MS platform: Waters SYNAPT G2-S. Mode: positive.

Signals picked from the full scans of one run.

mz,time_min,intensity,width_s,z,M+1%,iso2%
621.395,13.65,2.3e2,15,-,-,-
98.089,13.65,1.6e2,19,-,-,-
735.542,13.68,3.6e2,21,-,-,-
704.574,13.68,3.2e2,25,-,-,-
565.533,13.68,2.8e2,25,-,-,-
552.519,13.68,2.6e2,30,-,-,-
205.104,13.68,2.5e2,29,-,-,-
734.555,13.68,2.4e2,21,-,-,-
128.075,13.68,2.0e2,15,-,-,-
166.109,13.71,2.8e2,41,-,-,-
124.044,13.71,2.4e2,21,-,-,-
139.117,13.77,4.1e2,69,-,-,-
656.534,13.77,4.0e2,13,-,-,-
402.364,13.77,3.4e2,23,-,-,-
162.072,13.77,3.3e2,47,-,-,-
177.095,13.77,3.2e2,21,-,-,-
384.268,13.77,2.9e2,34,-,-,-
147.074,13.77,2.9e2,44,-,-,-
752.603,13.77,2.1e2,23,-,-,-
273.165,13.80,2.8e2,29,-,-,-
467.382,13.80,2.7e2,38,-,-,-
245.149,13.84,4.2e2,50,-,-,-
241.066,13.84,3.6e2,41,-,-,-
327.080,13.84,3.1e2,25,-,-,-
282.143,13.84,3.1e2,19,-,-,-
156.071,13.84,2.0e2,15,-,-,-
123.068,13.87,3.9e2,49,-,-,-
427.313,13.87,3.8e2,36,-,-,-
205.140,13.87,3.3e2,79,-,-,-
192.143,13.87,2.7e2,19,-,-,-
96.073,13.87,2.7e2,21,-,-,-
539.928,13.87,2.6e2,15,-,-,-
113.053,13.87,2.4e2,17,-,-,-
193.120,13.87,2.1e2,21,-,-,-
607.479,13.90,3.1e2,23,-,-,-
425.334,13.90,2.7e2,27,-,-,-
177.072,13.90,2.6e2,43,-,-,-
195.083,13.90,2.3e2,13,-,-,-
154.111,13.96,4.4e2,113,-,-,-
168.107,13.96,4.0e2,36,-,-,-
206.099,13.96,3.9e2,102,-,-,-
823.350,13.96,3.8e2,44,-,-,-
133.069,13.96,3.6e2,68,-,-,-
220.115,13.96,3.4e2,79,-,-,-
658.498,13.96,3.0e2,17,-,-,-
261.143,13.96,1.6e2,11,-,-,-
620.529,13.99,4.0e2,13,-,-,-
138.060,13.99,3.7e2,94,-,-,-
159.061,13.99,3.4e2,81,-,-,-
661.485,13.99,3.1e2,19,-,-,-
199.145,13.99,3.0e2,22,-,-,-
697.674,13.99,2.8e2,15,-,-,-
579.548,13.99,2.1e2,19,-,-,-
247.164,14.03,3.9e2,24,-,-,-
817.581,14.03,3.5e2,19,-,-,-
123.049,14.03,3.4e2,27,-,-,-
164.097,14.03,3.1e2,17,-,-,-
538.506,14.03,3.1e2,21,-,-,-
745.565,14.06,3.3e2,36,-,-,-
603.547,14.06,2.8e2,28,-,-,-
350.257,14.06,2.7e2,25,-,-,-
675.537,14.06,2.5e2,34,-,-,-
679.473,14.06,2.3e2,15,-,-,-
246.149,14.06,2.2e2,17,-,-,-
214.104,14.09,4.3e2,93,-,-,-
256.128,14.09,4.2e2,47,-,-,-
748.583,14.09,3.2e2,35,-,-,-
255.133,14.09,3.0e2,29,-,-,-
427.288,14.09,3.0e2,44,-,-,-
341.249,14.09,2.8e2,25,-,-,-
84.048,14.09,2.8e2,25,-,-,-
180.107,14.09,2.7e2,30,-,-,-
142.128,14.09,2.0e2,15,-,-,-
703.574,14.12,4.4e2,44,-,-,-
801.602,14.12,4.4e2,21,-,-,-
139.080,14.12,4.0e2,79,-,-,-
124.958,14.12,4.0e2,15,-,-,-
166.104,14.12,3.6e2,70,-,-,-
309.187,14.12,2.3e2,17,-,-,-
140.990,14.12,2.2e2,19,-,-,-
147.072,14.12,2.2e2,21,-,-,-
835.590,14.12,1.9e2,15,-,-,-
526.408,14.18,4.0e2,30,-,-,-
684.604,14.18,3.7e2,42,-,-,-
237.181,14.18,3.2e2,19,-,-,-
592.145,14.18,3.1e2,9,-,-,-
327.205,14.18,2.7e2,23,-,-,-
105.027,14.18,2.6e2,15,-,-,-
244.129,14.18,2.1e2,19,-,-,-
469.339,14.18,1.9e2,13,-,-,-
197.124,14.21,3.5e2,29,-,-,-
234.168,14.21,2.0e2,15,-,-,-
242.137,14.21,1.6e2,17,-,-,-
176.099,14.25,4.0e2,26,-,-,-
658.495,14.25,3.8e2,26,-,-,-
599.461,14.25,3.6e2,15,-,-,-
789.629,14.25,3.4e2,30,-,-,-
485.313,14.25,2.0e2,24,-,-,-
905.749,14.28,3.6e2,23,-,-,-
430.397,14.28,3.0e2,28,-,-,-
775.611,14.28,2.7e2,29,-,-,-
185.077,14.28,2.2e2,15,-,-,-
146.991,14.28,2.1e2,16,-,-,-
905.763,14.31,4.1e2,21,-,-,-
351.103,14.31,3.2e2,24,-,-,-
732.564,14.31,3.0e2,17,-,-,-
707.536,14.31,3.0e2,23,-,-,-
257.147,14.31,2.8e2,25,-,-,-
194.114,14.31,2.7e2,10,-,-,-
733.597,14.31,2.6e2,26,-,-,-
365.208,14.31,2.4e2,25,-,-,-
635.413,14.31,2.2e2,15,-,-,-
147.061,14.34,4.4e2,21,-,-,-
162.098,14.34,3.7e2,33,-,-,-
232.808,14.34,3.5e2,21,-,-,-
301.074,14.34,3.4e2,72,-,-,-
469.362,14.34,3.1e2,30,-,-,-
841.331,14.34,2.8e2,25,-,-,-
402.362,14.34,2.4e2,27,-,-,-
112.088,14.34,2.4e2,20,-,-,-
746.568,14.34,2.2e2,13,-,-,-
747.568,14.39,4.1e2,21,-,-,-
613.074,14.39,3.7e2,16,-,-,-
200.088,14.39,3.3e2,10,-,-,-
243.132,14.39,3.2e2,17,-,-,-
577.223,14.39,3.0e2,21,-,-,-
476.177,14.39,2.0e2,19,-,-,-
134.996,14.39,1.9e2,14,-,-,-
785.302,14.41,4.1e2,17,-,-,-
603.541,14.41,3.6e2,23,-,-,-
479.285,14.41,3.2e2,14,-,-,-
818.391,14.41,3.0e2,38,-,-,-
158.958,14.41,2.8e2,12,-,-,-
168.108,14.41,2.8e2,20,-,-,-
139.117,14.41,2.8e2,14,-,-,-
702.526,14.41,2.6e2,6,-,-,-
205.140,14.41,2.0e2,14,-,-,-
90.969,14.44,3.9e2,27,-,-,-
471.296,14.44,3.1e2,14,-,-,-
707.508,14.44,3.1e2,21,-,-,-
394.879,14.44,3.0e2,10,-,-,-
199.177,14.44,3.0e2,17,-,-,-
610.203,14.44,2.9e2,18,-,-,-
256.127,14.44,2.3e2,15,-,-,-
313.215,14.44,2.2e2,13,-,-,-
268.849,14.44,1.9e2,12,-,-,-
216.833,14.46,4.1e2,23,-,-,-
230.136,14.46,3.9e2,20,-,-,-
200.857,14.46,3.7e2,14,-,-,-
191.088,14.46,3.6e2,82,-,-,-
757.570,14.46,3.4e2,12,-,-,-
285.092,14.46,3.1e2,19,-,-,-
271.097,14.46,2.8e2,18,-,-,-
607.379,14.46,2.6e2,8,-,-,-
622.398,14.46,2.2e2,8,-,-,-
273.167,14.48,4.2e2,28,-,-,-
312.327,14.48,4.1e2,20,-,-,-
284.236,14.48,3.5e2,29,-,-,-
703.525,14.48,3.2e2,10,-,-,-
733.578,14.48,3.1e2,14,-,-,-
158.090,14.48,3.0e2,20,-,-,-
442.304,14.48,2.2e2,6,-,-,-
150.970,14.50,3.8e2,14,-,-,-
785.309,14.50,3.0e2,14,-,-,-
174.097,14.50,2.6e2,16,-,-,-
208.117,14.50,2.4e2,18,-,-,-
282.278,14.50,1.7e2,10,-,-,-
365.109,14.53,4.2e2,7,-,-,-
215.102,14.53,2.6e2,10,-,-,-
100.008,14.53,2.2e2,15,-,-,-
327.203,14.53,2.0e2,14,-,-,-
145.949,14.57,3.3e2,20,-,-,-
213.109,14.57,3.3e2,13,-,-,-
133.968,14.57,2.9e2,14,-,-,-
96.965,14.61,4.3e2,12,-,-,-
100.503,14.61,4.2e2,12,-,-,-
167.981,14.61,4.1e2,13,-,-,-
215.885,14.61,3.3e2,10,-,-,-
79.989,14.61,3.2e2,12,-,-,-
138.974,14.61,3.2e2,12,-,-,-
195.122,14.61,2.3e2,19,-,-,-
97.946,14.61,2.1e2,17,-,-,-
213.885,14.64,3.0e2,17,-,-,-
301.078,14.67,3.6e2,17,-,-,-
317.050,14.67,2.0e2,6,-,-,-
93.967,14.67,1.6e2,13,-,-,-
378.145,14.73,2.0e2,15,-,-,-
113.970,14.73,1.8e2,10,-,-,-
362.113,14.77,1.8e2,10,-,-,-
95.966,14.84,3.2e2,9,-,-,-
